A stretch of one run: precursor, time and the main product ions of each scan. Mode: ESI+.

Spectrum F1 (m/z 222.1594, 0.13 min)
<productMz>84.961 87.044 89.042 105.933 108.046 110.058 148.078 180.960 207.034</productMz>
<intensity>0.065 1.000 0.100 0.073 0.057 0.112 0.086 0.143 0.204</intensity>

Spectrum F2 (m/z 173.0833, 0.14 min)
<productMz>55.939 71.064 71.929 72.940 76.023 88.015 90.903 103.037 128.953 131.927 173.081</productMz>
<intensity>0.219 0.169 0.023 0.023 0.116 0.188 1.000 0.203 0.045 0.184 0.316</intensity>

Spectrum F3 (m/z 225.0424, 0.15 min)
<productMz>105.033 164.974 166.981 192.998 207.026 209.028</productMz>
<intensity>0.049 0.046 0.062 0.405 0.137 1.000</intensity>

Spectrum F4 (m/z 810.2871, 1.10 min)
<productMz>97.029 115.038 132.064 133.049 139.042 157.051 187.056 211.061 217.067 229.072 247.073 247.085 264.103 265.077 265.095 361.102 397.106 397.138 493.164 529.161 529.186 661.193 792.282 810.278</productMz>
<intensity>0.090 0.053 0.019 0.086 0.039 0.041 0.045 0.240 0.037 0.313 0.032 0.065 0.020 0.135 0.774 0.079 0.041 0.634 0.129 0.038 0.295 0.106 0.023 1.000</intensity>

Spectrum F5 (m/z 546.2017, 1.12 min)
<productMz>97.029 115.042 127.038 169.057 211.055 265.096 397.137</productMz>
<intensity>0.148 0.088 0.123 0.071 0.040 1.000 0.054</intensity>

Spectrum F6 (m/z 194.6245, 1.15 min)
<productMz>70.066 77.040 82.054 83.064 84.083 93.050 107.049 110.065 112.090 116.074 135.044</productMz>
<intensity>0.821 0.556 0.112 0.300 0.075 0.277 0.531 0.215 0.043 0.089 1.000</intensity>

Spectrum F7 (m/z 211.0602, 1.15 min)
<productMz>66.033 68.982 70.063 79.057 84.083 86.991 97.030 110.006 129.039 152.064</productMz>
<intensity>0.053 0.710 0.055 0.175 0.362 0.184 0.130 1.000 0.299 0.081</intensity>

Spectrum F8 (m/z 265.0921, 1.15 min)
<productMz>64.975 68.984 70.062 71.014 80.967 84.082 86.099 108.961 126.973 138.972 154.964 182.959 200.967</productMz>
<intensity>0.061 0.038 0.051 0.051 0.096 0.118 0.070 0.739 0.111 0.481 0.227 1.000 0.259</intensity>

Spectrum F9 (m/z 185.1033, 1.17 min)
<productMz>56.057 58.946 60.057 66.971 68.985 69.985 70.067 70.981 82.963 83.059 84.959 84.980 95.051 108.961 110.071 110.959 121.052 128.971 139.054 140.966 140.984 149.009 167.053</productMz>
<intensity>0.118 0.113 0.046 0.363 0.252 0.173 0.344 0.033 0.099 0.072 0.614 0.163 0.038 0.082 0.217 1.000 0.065 0.045 0.023 0.070 0.047 0.048 0.127</intensity>

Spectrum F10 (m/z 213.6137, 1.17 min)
<productMz>56.053 56.969 67.997 68.986 69.981 70.070 70.985 71.957 83.062 84.960 88.990 93.040 93.049 95.929 98.976 110.069 112.091 121.013 125.987 127.022 128.943 139.913 149.001 156.068 158.094 167.017 167.075 172.935</productMz>
<intensity>0.068 0.068 0.075 0.377 0.038 0.494 0.266 0.154 0.207 1.000 0.043 0.131 0.131 0.089 0.181 0.619 0.048 0.075 0.458 0.205 0.052 0.268 0.416 0.057 0.057 0.117 0.117 0.179</intensity>

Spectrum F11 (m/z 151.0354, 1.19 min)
<productMz>66.021 68.984 82.015 86.993 96.989 110.009</productMz>
<intensity>0.334 1.000 0.068 0.041 0.026 0.184</intensity>

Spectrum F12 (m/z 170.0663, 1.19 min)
<productMz>66.021 67.022 68.984 69.984 86.993 110.009 111.010</productMz>
<intensity>0.103 0.022 1.000 0.042 0.220 0.145 0.046</intensity>

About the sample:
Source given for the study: vinegar
Mass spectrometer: Agilent 5977B,  TripleTOF5600
This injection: material: commercial vinegar
Study: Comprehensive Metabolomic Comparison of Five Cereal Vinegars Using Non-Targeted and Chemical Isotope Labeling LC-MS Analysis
